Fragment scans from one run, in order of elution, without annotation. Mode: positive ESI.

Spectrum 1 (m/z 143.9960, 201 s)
84.9603(57.57) 101.9409(8.17)
102.0901(13.23) 102.9714(6.62)
104.0060(7.78) 113.9610(8.17)
117.9778(9.34) 122.0177(100.00)
133.9744(10.89) 135.0083(7.78)
138.0033(11.29)

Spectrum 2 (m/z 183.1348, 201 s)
83.0492(3.77) 129.0518(4.00)
131.9763(4.47) 133.9776(6.82)
141.9539(6.59) 142.9834(9.41)
146.0288(4.47) 149.9834(4.94)
155.0865(8.00) 159.9670(20.24)
169.0341(7.76) 170.0430(13.65)
174.9863(4.24) 176.9803(12.71)
179.0489(7.06) 183.1368(100.00)

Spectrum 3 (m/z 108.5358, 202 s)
86.5108(8.23) 87.0036(73.73)
96.0075(20.57) 97.5135(13.92)
98.5127(100.00) 98.9434(5.06)
106.4998(7.59)

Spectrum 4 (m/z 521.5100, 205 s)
81.0345(15.03) 177.0568(26.76)
192.0610(15.49) 238.9539(15.49)
272.8871(14.55) 281.0773(15.97)
325.1061(16.91) 350.0527(21.13)
370.1754(14.09) 371.9601(16.91)
395.4702(21.13) 437.1758(15.97)
459.7992(20.65) 479.1927(15.97)
498.4874(24.41) 507.5020(100.00)
508.0007(49.76) 508.9876(14.55)

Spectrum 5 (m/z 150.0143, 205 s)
99.0036(6.76) 105.0365(22.52)
109.0669(5.40) 110.0079(11.71)
126.9703(11.26) 128.0215(17.11)
130.0076(14.42) 150.0125(100.00)

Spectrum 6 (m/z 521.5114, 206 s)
131.0478(9.51) 147.0409(10.49)
149.1360(11.80) 176.0879(9.18)
181.0202(14.43) 218.0571(9.51)
231.0214(12.13) 255.1228(9.51)
265.0753(10.82) 272.1360(9.84)
293.1349(11.47) 324.9970(10.49)
442.4878(27.88) 498.4913(100.00)
503.2034(11.80) 507.5102(18.36)
507.9821(21.97) 519.0071(18.03)

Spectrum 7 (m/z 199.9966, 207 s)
84.9621(5.55) 125.0008(8.33)
132.9576(13.10) 145.0616(11.11)
158.0017(56.74) 158.9634(18.65)
175.9429(11.51) 175.9831(7.93)
176.0094(11.90) 176.9822(47.61)
181.9878(7.54) 184.9203(7.93)
185.1793(6.35) 191.0709(8.33)
193.9655(14.28) 194.9901(9.12)
199.9949(100.00)

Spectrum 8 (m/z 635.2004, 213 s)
137.0608(24.66) 305.0789(23.29)
337.1048(80.81) 338.1119(26.03)
355.1121(63.04) 371.1559(27.39)
415.1448(22.83) 467.1758(38.35)
468.1722(23.74) 480.1803(22.38)
485.1864(100.00) 486.1944(31.05)
493.1735(25.12) 503.2051(30.13)
517.1736(38.82) 529.1684(27.39)
589.2020(32.89) 635.2052(94.04)

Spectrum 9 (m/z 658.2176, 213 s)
359.1508(7.51) 371.1494(7.95)
377.1535(7.51) 389.1625(17.79)
407.1721(7.68) 415.1459(9.11)
450.1637(9.56) 467.1738(30.74)
468.1761(7.42) 485.1864(41.72)
486.1899(13.13) 493.1744(19.75)
503.1845(9.38) 589.1944(21.80)
617.1840(17.87) 635.2011(100.00)
636.2077(28.05) 658.2192(10.72)

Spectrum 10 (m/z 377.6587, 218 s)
181.0629(5.20) 191.0809(4.02)
229.0842(3.83) 240.0412(4.12)
276.1120(6.09) 305.1298(4.02)
320.1554(4.51) 340.1463(5.10)
340.6638(5.10) 348.0519(4.51)
354.6518(4.81) 355.1508(4.12)
362.6529(12.17) 363.1527(3.92)
368.6522(11.38) 369.1536(11.29)
369.3236(4.12) 377.6577(100.00)

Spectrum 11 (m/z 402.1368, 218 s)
85.0261(25.22) 105.0331(46.46)
145.0512(15.49) 203.0247(26.10)
217.0621(28.32) 226.0664(43.36)
235.0684(47.34) 236.0536(32.30)
247.0712(17.26) 268.0804(39.38)
269.0869(100.00) 278.0845(34.96)
286.0900(15.93) 298.0866(96.48)
307.0915(23.45) 323.1105(17.26)
350.1185(75.24) 368.0511(15.93)

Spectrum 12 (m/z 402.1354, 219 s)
105.0317(57.42) 145.0060(20.79)
153.0552(19.80) 159.0830(18.81)
215.0605(22.28) 226.0691(26.73)
235.0647(23.27) 246.0524(19.31)
269.0880(100.00) 278.0948(48.02)
289.0841(24.26) 290.0922(27.22)
298.0822(40.60) 307.0905(25.73)
341.1099(26.73) 349.0571(17.82)
350.1118(58.40) 353.1590(20.30)

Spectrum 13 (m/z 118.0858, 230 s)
115.4836(4.39) 118.0863(100.00)

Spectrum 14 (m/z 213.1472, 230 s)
84.9595(17.32) 88.9512(2.89)
120.9823(5.36) 122.9606(2.89)
125.9847(19.80) 134.9777(7.63)
137.0589(5.98) 139.0035(5.77)
142.9862(4.12) 143.9954(19.59)
147.9877(8.25) 162.0049(4.12)
170.0413(4.12) 185.0514(5.36)
195.1338(3.71) 206.0639(6.19)
208.9837(4.74) 213.1455(100.00)

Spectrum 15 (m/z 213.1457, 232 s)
84.9597(5.92) 96.9931(5.23)
113.9622(10.46) 125.9881(12.55)
133.9805(26.12) 139.0240(12.19)
142.9874(9.41) 144.0020(6.97)
147.0139(9.06) 163.0094(9.41)
164.0029(6.97) 171.9924(11.85)
185.0314(9.75) 185.9571(9.41)
195.1295(8.36) 202.9527(8.71)
213.1461(100.00)

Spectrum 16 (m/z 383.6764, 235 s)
130.0633(1.02) 138.0267(0.83)
213.0652(0.70) 230.0972(0.86)
254.0437(0.77) 271.0970(0.82)
313.0767(0.74) 313.1371(1.49)
354.6723(1.20) 361.1707(0.80)
368.6686(4.12) 369.1726(1.80)
369.6766(3.25) 374.6705(12.08)
375.1734(5.45) 375.6690(1.52)
376.6744(0.80) 383.6764(100.00)

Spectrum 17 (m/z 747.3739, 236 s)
167.0716(18.26) 181.1014(11.72)
376.1485(19.08) 376.6501(13.07)
383.6807(100.00) 384.1783(92.92)
384.6778(21.25) 503.2990(10.90)
609.2991(22.07) 636.3014(14.44)
665.3784(16.35) 692.3714(15.81)
722.3768(46.58) 723.3801(23.71)
724.3761(13.35) 732.3472(20.17)
733.3690(18.26) 747.3688(66.50)

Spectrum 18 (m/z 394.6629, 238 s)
79.0446(10.63) 95.0891(10.89)
115.0748(12.66) 133.0146(15.95)
218.1087(10.38) 225.1197(9.62)
233.0692(10.13) 235.1231(12.66)
237.1134(12.15) 243.1004(9.88)
258.1247(12.66) 270.1400(46.58)
273.1543(11.14) 279.1416(100.00)
280.1470(12.92) 288.1512(13.42)
322.1469(17.47) 383.1544(15.95)

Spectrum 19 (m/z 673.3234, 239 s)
133.0971(18.32) 157.0996(11.69)
169.1005(15.41) 181.1043(8.97)
183.0707(8.97) 185.1282(15.60)
193.0637(8.77) 209.1336(20.08)
325.2166(46.58) 363.2277(31.01)
393.2456(10.92) 423.2604(10.53)
447.2875(16.37) 465.2984(51.07)
466.2998(16.76) 533.1826(13.06)
533.2398(100.00) 534.2383(23.78)

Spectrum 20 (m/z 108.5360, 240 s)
82.9970(92.58) 95.0292(96.29)
96.0098(100.00) 105.0139(96.29)

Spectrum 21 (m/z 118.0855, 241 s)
78.9854(6.52) 90.5122(10.48)
118.0843(100.00)

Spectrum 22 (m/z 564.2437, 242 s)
203.1082(12.15) 259.0962(11.77)
268.1066(9.16) 323.1313(9.91)
335.1666(10.28) 337.1122(14.21)
339.1584(9.91) 340.1687(8.97)
353.1772(8.78) 365.1433(11.77)
409.1718(9.53) 427.1771(14.01)
441.0547(10.66) 445.1841(31.23)
487.1975(24.30) 488.2094(9.91)
505.1955(12.71) 564.2379(100.00)

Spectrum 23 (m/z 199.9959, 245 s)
77.0061(12.12) 106.9877(18.18)
110.0383(18.18) 120.9676(13.64)
125.0052(15.66) 133.0224(13.13)
158.0036(29.30) 158.9676(11.11)
160.0037(15.15) 174.9843(13.64)
176.0157(49.00) 176.9810(55.57)
183.1122(12.62) 185.0521(21.72)
187.0299(17.68) 194.0558(16.66)
194.9933(18.18) 199.9956(100.00)

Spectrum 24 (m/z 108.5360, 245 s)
77.0051(19.86) 86.0053(13.70)
87.0039(19.18) 96.0099(100.00)

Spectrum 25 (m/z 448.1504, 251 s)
157.1240(12.22) 165.0887(9.64)
201.0090(12.54) 203.1236(10.29)
237.0286(13.83) 261.0233(10.93)
279.0406(11.90) 315.1036(9.64)
324.1248(20.90) 336.1101(11.58)
350.8801(11.25) 357.1290(13.50)
368.8769(10.61) 387.8896(9.64)
394.0960(13.18) 396.1451(100.00)
426.1598(38.92) 426.6599(25.39)

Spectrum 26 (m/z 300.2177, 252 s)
128.0711(52.98) 129.0732(9.46)
142.0855(18.10) 188.0946(44.87)
189.0931(14.32) 230.9314(12.43)
231.1010(12.98) 231.9283(13.78)
234.9320(7.03) 243.0544(7.57)
248.9394(8.38) 254.2127(10.27)
259.0492(11.08) 273.0304(6.76)
279.0343(7.03) 280.0871(7.57)
286.0472(13.24) 300.2195(100.00)

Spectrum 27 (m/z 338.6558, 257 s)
116.0029(5.25) 163.0317(4.92)
183.0431(4.59) 197.1311(6.88)
229.1037(5.25) 233.0408(5.25)
243.1393(4.59) 245.0763(9.67)
249.1198(4.92) 266.1396(7.38)
267.1293(9.51) 285.7862(5.41)
305.1095(6.56) 305.8977(5.41)
317.9591(5.08) 333.9467(5.08)
336.2156(5.41) 337.1047(100.00)

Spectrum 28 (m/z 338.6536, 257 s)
173.0600(3.46) 183.1107(4.82)
191.0807(3.46) 197.1297(3.46)
207.0490(3.56) 213.0779(4.40)
221.0282(3.46) 224.1180(3.78)
237.0907(4.40) 258.1200(7.34)
265.9403(3.56) 282.0932(20.54)
287.1847(3.56) 288.1291(5.76)
292.9546(3.67) 296.2758(4.19)
337.1039(100.00) 338.6579(5.98)

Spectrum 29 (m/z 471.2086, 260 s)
135.0851(44.80) 187.0945(73.94)
188.1025(37.50) 203.1776(46.85)
207.0809(37.50) 213.0922(43.74)
227.0816(62.48) 245.1357(69.76)
247.1043(44.80) 255.1129(51.02)
267.1183(42.70) 291.1695(47.91)
293.1826(79.13) 322.2000(38.54)
401.9189(39.57) 425.1867(52.09)
435.1716(58.30) 453.1890(100.00)

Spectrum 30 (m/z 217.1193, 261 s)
134.0115(11.36) 142.0777(11.36)
152.0336(8.71) 157.0618(7.95)
160.9921(9.85) 162.9882(13.26)
179.0469(11.74) 180.1566(11.74)
180.9142(7.95) 184.0480(14.39)
188.9900(7.95) 192.9517(7.95)
193.0609(28.78) 196.1001(11.36)
200.9446(12.50) 202.0724(10.61)
207.0528(10.99) 217.1155(100.00)

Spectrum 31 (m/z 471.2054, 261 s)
107.0873(15.77) 161.0597(26.54)
177.0558(16.15) 221.1175(13.84)
223.1127(16.54) 233.0905(20.00)
241.1871(16.54) 269.0846(14.23)
278.1565(15.77) 283.1581(13.46)
296.1115(16.92) 359.1057(13.07)
359.1874(13.07) 406.0958(13.07)
413.1689(13.07) 421.2300(13.07)
469.1282(13.84) 471.2104(100.00)

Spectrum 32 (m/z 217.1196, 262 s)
105.0301(35.29) 119.0850(36.76)
146.0354(52.95) 161.0354(42.64)
162.1438(38.24) 170.0397(77.97)
170.1117(69.12) 179.0452(100.00)
182.0491(41.19) 184.0286(58.81)
192.9728(38.24) 193.0358(41.19)
193.0585(70.58) 195.0603(41.19)
198.1579(29.41) 204.0233(35.29)
206.9669(41.19) 215.0222(67.66)

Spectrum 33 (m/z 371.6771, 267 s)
167.0709(2.88) 187.1462(3.05)
248.2325(2.80) 311.0106(2.72)
314.1399(4.86) 320.1427(3.29)
328.1652(5.68) 329.8983(3.38)
340.6581(3.87) 341.1555(2.88)
349.0180(3.87) 349.6641(11.27)
350.1656(5.68) 354.8866(3.21)
357.6715(3.87) 358.9358(3.21)
362.6709(7.65) 371.6756(100.00)

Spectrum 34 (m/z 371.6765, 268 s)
139.1232(5.66) 155.0641(4.92)
167.0134(4.92) 222.9276(5.51)
229.0780(5.36) 235.1185(5.07)
242.1187(6.56) 276.0908(4.92)
308.1566(6.26) 327.6519(6.41)
328.1537(5.96) 336.1651(5.22)
346.8626(4.92) 349.0476(8.20)
349.6647(17.59) 350.1821(7.30)
354.8820(12.07) 371.6739(100.00)

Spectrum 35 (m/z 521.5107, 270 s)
149.0598(20.68) 281.0966(13.94)
304.1395(13.94) 321.9266(18.75)
349.9661(13.94) 393.8281(15.38)
397.3500(14.90) 426.1143(16.35)
435.8063(14.90) 448.1700(21.15)
471.8106(16.82) 474.9586(17.79)
480.4755(14.90) 489.5193(21.63)
498.4891(77.88) 507.5005(100.00)
507.9976(14.43) 509.9898(22.60)

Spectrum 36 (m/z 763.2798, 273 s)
105.0176(22.11) 127.0381(53.27)
161.0610(54.00) 171.1142(14.49)
189.0549(22.11) 231.0518(56.15)
297.1232(16.66) 355.1292(14.86)
377.1475(14.86) 409.2000(15.94)
411.2187(31.15) 455.1995(57.62)
456.2082(32.62) 472.2363(20.65)
497.2186(21.02) 515.2277(100.00)
516.2321(42.04) 558.2387(18.12)

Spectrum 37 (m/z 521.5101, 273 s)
117.0552(16.59) 177.0526(13.98)
186.9878(11.79) 213.0382(14.84)
226.9706(12.66) 357.8491(14.42)
394.7736(13.98) 396.3219(13.98)
433.9339(13.10) 451.4927(19.65)
471.5509(16.59) 484.9668(17.91)
492.8731(13.54) 498.4950(30.57)
507.4982(100.00) 507.9946(21.40)
509.9855(28.39) 512.1205(13.98)

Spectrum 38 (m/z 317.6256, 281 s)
97.0255(18.43) 145.0634(22.58)
145.0996(17.05) 149.0584(20.74)
216.1072(18.90) 217.0939(18.43)
221.0829(26.27) 225.0841(17.05)
229.1028(31.79) 238.1042(65.92)
243.1015(27.66) 252.0986(27.20)
260.0993(21.66) 282.0958(34.57)
283.1010(100.00) 284.1198(28.56)
286.3094(17.05) 291.0866(17.05)

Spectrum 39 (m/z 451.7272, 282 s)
156.0370(3.54) 231.8267(2.77)
243.1046(2.51) 252.1091(4.93)
253.1408(2.51) 266.1347(4.50)
294.1503(2.85) 295.1501(2.59)
341.8729(2.94) 345.6711(2.85)
350.6649(3.03) 354.6712(2.77)
370.8865(3.20) 402.7113(3.37)
413.8761(3.63) 437.7352(6.74)
438.2245(4.50) 451.7274(100.00)

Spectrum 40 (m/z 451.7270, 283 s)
130.0653(4.35) 202.0859(3.39)
231.1708(3.97) 237.0904(3.39)
261.0803(3.58) 295.1074(3.39)
315.1466(5.13) 340.7585(3.49)
352.6810(4.35) 352.8848(3.20)
373.1578(3.29) 377.7072(3.10)
402.2143(5.04) 402.7501(3.58)
403.1982(8.42) 437.7274(8.42)
438.2260(3.68) 451.7278(100.00)

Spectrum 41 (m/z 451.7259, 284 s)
130.0667(5.30) 215.9979(4.03)
219.0680(2.76) 308.1325(2.69)
346.1628(3.29) 358.6705(3.74)
381.2022(2.69) 402.2079(3.51)
402.7041(12.17) 403.2024(3.06)
409.6940(3.44) 409.7306(2.61)
412.2136(2.91) 412.7198(2.54)
415.3071(3.06) 428.1838(6.27)
439.7012(2.54) 451.7265(100.00)

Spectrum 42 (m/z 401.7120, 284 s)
86.0943(28.71) 113.0636(13.91)
130.0648(13.46) 185.1337(11.21)
214.0861(13.91) 227.1243(17.49)
270.8637(11.66) 293.8728(14.35)
303.0577(14.80) 308.1382(11.66)
323.1293(13.91) 331.0522(19.29)
337.6765(13.91) 349.9788(16.15)
359.7067(14.35) 368.8811(14.35)
399.4908(14.35) 401.7094(100.00)

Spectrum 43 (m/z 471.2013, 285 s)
105.0712(11.11) 161.0624(36.35)
173.0962(12.37) 197.0945(9.85)
213.1270(9.09) 225.0875(15.91)
228.1463(10.61) 313.1105(11.36)
339.1006(9.09) 381.2009(12.12)
383.1823(11.36) 383.2220(14.39)
394.8851(8.59) 410.2017(9.09)
425.1981(38.38) 426.2036(17.18)
427.2020(35.60) 471.2056(100.00)

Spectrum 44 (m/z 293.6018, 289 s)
95.0032(8.25) 153.0684(9.02)
191.9998(11.85) 201.0384(8.76)
206.0821(8.25) 214.8562(10.57)
227.1446(8.25) 229.0718(8.76)
242.0929(8.76) 251.0650(8.50)
251.0914(18.81) 252.1466(10.05)
254.0795(8.76) 273.2791(12.12)
273.3130(12.89) 281.1129(10.05)
282.0948(100.00) 291.0944(10.83)

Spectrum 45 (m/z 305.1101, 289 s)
180.0583(11.99) 200.0755(13.01)
206.0312(12.67) 214.0656(11.30)
219.0670(14.38) 241.0862(14.38)
242.2311(16.78) 259.0991(17.47)
268.1076(14.72) 273.0884(18.84)
281.0645(13.01) 282.0936(100.00)
285.1083(11.30) 291.1075(15.06)
294.0407(11.99) 294.1027(42.11)
301.1216(12.67) 302.0938(17.47)

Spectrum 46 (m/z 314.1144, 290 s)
95.0109(5.48) 149.0592(10.81)
157.0615(4.50) 162.8747(4.28)
163.0368(4.73) 187.0653(4.65)
215.0811(5.93) 225.0420(4.28)
228.0729(3.98) 251.0983(5.40)
258.1120(5.63) 260.1014(5.63)
273.0894(10.74) 282.0934(100.00)
291.0940(17.57) 292.1216(4.88)
294.1046(16.59) 301.1013(10.36)

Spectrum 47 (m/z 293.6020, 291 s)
119.0868(11.40) 123.0746(8.03)
139.0208(9.07) 178.0224(11.40)
182.0589(14.50) 188.0777(9.84)
208.0968(8.81) 223.0696(10.36)
251.0676(17.61) 252.0882(8.55)
252.1487(16.32) 262.0973(11.91)
273.0895(18.91) 273.3010(8.29)
282.0924(100.00) 284.7992(8.29)
284.8149(8.55) 291.0988(18.40)

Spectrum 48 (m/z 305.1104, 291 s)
140.0482(6.42) 159.0472(7.39)
183.0837(9.34) 206.1035(7.98)
251.1013(7.01) 259.0955(6.81)
263.0981(6.23) 265.0629(6.81)
268.0932(6.03) 271.0865(11.68)
276.0691(7.20) 282.0405(7.01)
282.0963(100.00) 285.0993(8.75)
291.0986(21.59) 293.0849(6.03)
294.0373(6.42) 294.0975(9.92)

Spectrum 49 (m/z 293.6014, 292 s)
97.9940(9.88) 121.0620(10.83)
131.9734(13.70) 133.0654(20.39)
165.0854(14.97) 170.0658(9.55)
186.0827(9.23) 193.0588(9.23)
242.0895(9.55) 246.0812(9.23)
251.0667(10.19) 252.0777(9.23)
269.0706(15.28) 271.8181(12.10)
273.0815(14.97) 281.1138(10.51)
282.0932(100.00) 284.8113(12.74)

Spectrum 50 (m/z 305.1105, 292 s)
95.0121(15.77) 163.1090(13.06)
194.0437(12.61) 197.0666(18.92)
216.0893(22.52) 218.0779(13.06)
225.1253(13.06) 228.0705(14.42)
239.0764(14.87) 243.0730(13.51)
256.1046(15.32) 269.9138(14.87)
273.0872(21.62) 282.0940(100.00)
282.3107(14.42) 291.0909(20.72)
294.1013(44.60) 302.0916(42.33)

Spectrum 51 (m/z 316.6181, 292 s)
149.0570(7.57) 187.1150(4.02)
201.0773(3.96) 206.0843(5.80)
207.0833(4.91) 229.0843(6.27)
237.0754(5.44) 251.0889(3.85)
268.1011(5.50) 273.0927(13.12)
282.0510(7.33) 282.0941(100.00)
283.0973(7.10) 285.0944(4.85)
291.0949(4.20) 292.1171(5.15)
294.1011(24.90) 305.1070(7.98)

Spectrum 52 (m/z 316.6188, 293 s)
149.0603(12.08) 168.0214(4.00)
195.0347(3.59) 199.0661(3.75)
216.0928(3.75) 219.1159(3.35)
238.0880(3.27) 253.0821(3.35)
259.0707(5.14) 268.1038(4.82)
272.1096(3.84) 273.0534(3.84)
273.0884(4.24) 282.0937(100.00)
283.0956(4.16) 291.1034(4.82)
292.1138(3.43) 294.1019(12.73)

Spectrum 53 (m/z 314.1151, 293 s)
105.0340(17.65) 121.0662(12.55)
131.0835(12.16) 149.0568(69.82)
175.8543(13.33) 185.0942(15.69)
193.0923(12.94) 200.0809(13.72)
218.1994(14.90) 227.0559(13.72)
234.0994(11.77) 243.0561(16.08)
253.9259(16.47) 270.9792(12.16)
273.0856(21.96) 282.0905(100.00)
285.0887(12.94) 287.6920(12.94)

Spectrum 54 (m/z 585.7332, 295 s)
130.0675(11.99) 131.0696(4.82)
132.0805(5.19) 170.0597(4.70)
188.0683(4.82) 273.0993(5.81)
310.1061(5.32) 362.1705(4.82)
436.1691(5.07) 464.6753(6.68)
514.7200(5.93) 520.8804(5.56)
522.2011(5.19) 537.2501(5.56)
554.7051(4.70) 571.7446(9.02)
581.1584(5.19) 585.7333(100.00)

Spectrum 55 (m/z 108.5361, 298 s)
89.5086(12.55) 97.5161(15.05)
98.5104(100.00)

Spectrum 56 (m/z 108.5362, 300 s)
87.0016(4.80) 96.0085(36.40)
98.5126(100.00) 98.6059(9.59)
100.2337(4.40)

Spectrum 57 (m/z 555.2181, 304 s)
120.9890(93.95) 134.9943(81.82)
279.0068(96.98) 290.8978(96.98)
295.1639(72.71) 322.0594(78.80)
341.3947(78.80) 441.0714(75.73)
453.8444(78.80) 466.1804(72.71)
482.7126(75.73) 501.2427(100.00)
510.1231(78.80) 511.0063(81.82)
512.8383(81.82) 528.7840(78.80)
534.9888(75.73) 545.9493(78.80)

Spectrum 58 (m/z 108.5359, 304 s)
86.0039(11.93) 95.9867(11.93)
96.0082(100.00) 105.0166(30.10)

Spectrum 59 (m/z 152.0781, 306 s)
106.9928(16.66) 108.0381(22.44)
111.0527(13.46) 118.0543(26.29)
120.0565(20.51) 128.0183(33.98)
128.9760(19.87) 129.0647(100.00)
134.0578(11.54) 138.0239(15.38)
138.0711(36.55) 141.0696(40.38)
141.9543(12.82) 150.0756(14.10)
152.0807(73.10)

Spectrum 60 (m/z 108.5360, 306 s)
87.0050(79.98) 93.0194(92.48)
97.0017(100.00) 99.0060(67.48)
107.0113(37.50)

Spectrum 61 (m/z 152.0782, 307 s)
81.1015(19.48) 128.0180(12.82)
129.0641(45.63) 133.0597(22.56)
135.1157(6.15) 136.9398(7.69)
137.0280(13.84) 138.0672(20.00)
141.0705(48.71) 146.0267(9.74)
150.0742(38.45) 152.0793(100.00)

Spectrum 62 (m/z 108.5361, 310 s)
77.9967(25.95) 86.0254(11.54)
87.0038(100.00) 95.0302(34.62)
96.0107(25.95)

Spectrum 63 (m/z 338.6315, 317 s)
95.0488(25.81) 98.9741(79.15)
116.9856(70.17) 134.9959(57.23)
135.0803(31.01) 158.0111(83.64)
176.0215(49.27) 216.1134(43.77)
220.0942(28.69) 221.1024(26.37)
225.0881(41.60) 229.1008(44.63)
234.0915(56.40) 243.0963(44.48)
252.0993(26.95) 264.1049(39.14)
273.1036(20.43) 337.1039(100.00)

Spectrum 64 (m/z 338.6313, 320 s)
98.9741(65.72) 116.9849(42.82)
134.9974(44.75) 135.0777(21.35)
139.9995(19.06) 153.0059(27.27)
158.0107(51.12) 173.0972(14.11)
176.0200(17.13) 212.0954(16.28)
216.1157(50.44) 234.0939(60.69)
243.0977(48.85) 252.1047(18.58)
255.1036(14.11) 273.1088(25.22)
282.1152(15.92) 337.1048(100.00)

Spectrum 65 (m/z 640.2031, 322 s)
195.0365(14.89) 222.0180(10.99)
283.0709(12.77) 297.1848(11.35)
407.8735(10.99) 446.8698(22.34)
449.1648(31.57) 467.1753(37.94)
483.2072(18.09) 485.1864(74.46)
486.1757(23.75) 505.9818(11.70)
545.2201(12.05) 558.0607(12.41)
608.1311(12.05) 617.0465(10.99)
617.1902(100.00) 618.1754(15.25)

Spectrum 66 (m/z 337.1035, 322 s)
95.0474(8.25) 134.9737(8.25)
153.0032(7.99) 159.1175(9.53)
162.0631(8.25) 187.0709(9.02)
193.0717(9.02) 217.1255(9.80)
234.0946(10.83) 255.1078(8.76)
265.0745(11.34) 269.9220(10.05)
282.0956(10.05) 295.2195(8.25)
312.9259(13.40) 317.1056(11.34)
335.2141(11.60) 337.1045(100.00)

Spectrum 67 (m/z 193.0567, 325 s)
122.0233(30.44) 128.9493(27.17)
133.0299(43.48) 140.0589(11.96)
152.0356(34.79) 152.0610(36.96)
161.0357(26.10) 161.0959(23.91)
166.0705(30.44) 170.0384(100.00)
170.1722(31.52) 170.9516(13.05)
174.0186(31.52) 177.1110(26.10)
182.0496(29.35) 187.0276(17.40)

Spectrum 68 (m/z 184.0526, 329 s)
97.9656(19.09) 113.9627(23.18)
133.9835(13.18) 142.0474(26.37)
152.0324(27.73) 154.9977(13.64)
159.9677(21.36) 160.9681(14.55)
161.0370(62.74) 162.0094(13.18)
163.0024(18.64) 163.9702(15.00)
170.0390(100.00) 171.0440(15.00)
173.0356(15.45) 175.0424(15.91)
179.0196(18.64) 179.0463(53.61)

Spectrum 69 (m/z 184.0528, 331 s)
97.9703(31.23) 113.9606(10.55)
127.0840(16.03) 133.9776(11.40)
140.9976(10.55) 141.9598(22.36)
152.0314(17.72) 159.9686(31.64)
161.0376(13.09) 161.0971(12.24)
161.9417(12.24) 168.0605(10.55)
170.0394(100.00) 170.2115(10.97)
172.9381(11.40) 177.9784(14.34)
179.0446(16.46) 182.0510(16.03)

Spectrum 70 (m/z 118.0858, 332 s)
107.5050(8.33) 115.5036(8.95)
118.0844(100.00)

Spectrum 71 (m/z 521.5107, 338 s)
95.0127(13.21) 116.0000(14.15)
195.0599(15.10) 318.8456(12.73)
319.9501(14.15) 323.9001(17.46)
372.3625(14.15) 375.0388(15.10)
392.9339(18.40) 395.4846(21.70)
428.8481(15.56) 458.2171(15.10)
459.5412(18.87) 460.7990(13.68)
498.4988(53.32) 500.0116(15.10)
507.4968(100.00) 518.9913(13.21)

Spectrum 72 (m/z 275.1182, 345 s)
124.0354(20.30) 145.0624(27.82)
149.9845(15.04) 182.1056(14.29)
189.1062(15.79) 198.9634(24.05)
213.9133(15.79) 229.0830(15.04)
229.9967(16.54) 233.0733(14.29)
234.9477(100.00) 250.9330(15.79)
252.9608(23.30) 255.1047(18.79)
255.1283(21.80) 256.0847(16.54)
256.2711(43.61) 257.9690(39.84)

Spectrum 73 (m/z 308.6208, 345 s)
134.0153(15.88) 145.0658(20.17)
155.0335(12.66) 198.0991(15.03)
204.0608(10.73) 205.0555(16.96)
207.0678(13.09) 212.0941(18.46)
219.0746(12.02) 225.0876(18.24)
229.0958(28.10) 234.0915(50.88)
234.2888(12.66) 238.1033(12.45)
243.0957(100.00) 252.1015(23.39)
267.0813(11.37) 274.0962(18.88)

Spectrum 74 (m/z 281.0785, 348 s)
162.8956(6.92) 167.1342(10.72)
195.0672(9.69) 211.0253(9.00)
225.0541(9.69) 225.0748(7.61)
229.0877(8.31) 233.9442(8.31)
239.0510(6.92) 241.0275(6.92)
245.0027(8.65) 245.0635(9.00)
249.8725(9.00) 251.1058(13.84)
252.0563(8.65) 255.9887(11.42)
270.8907(6.92) 281.0824(100.00)

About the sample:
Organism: Citrus sinensis
Instrument: maXis 4G
Preparation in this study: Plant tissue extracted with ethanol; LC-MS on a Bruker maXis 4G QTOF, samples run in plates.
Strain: Hamlin
Material: Budwood
Project: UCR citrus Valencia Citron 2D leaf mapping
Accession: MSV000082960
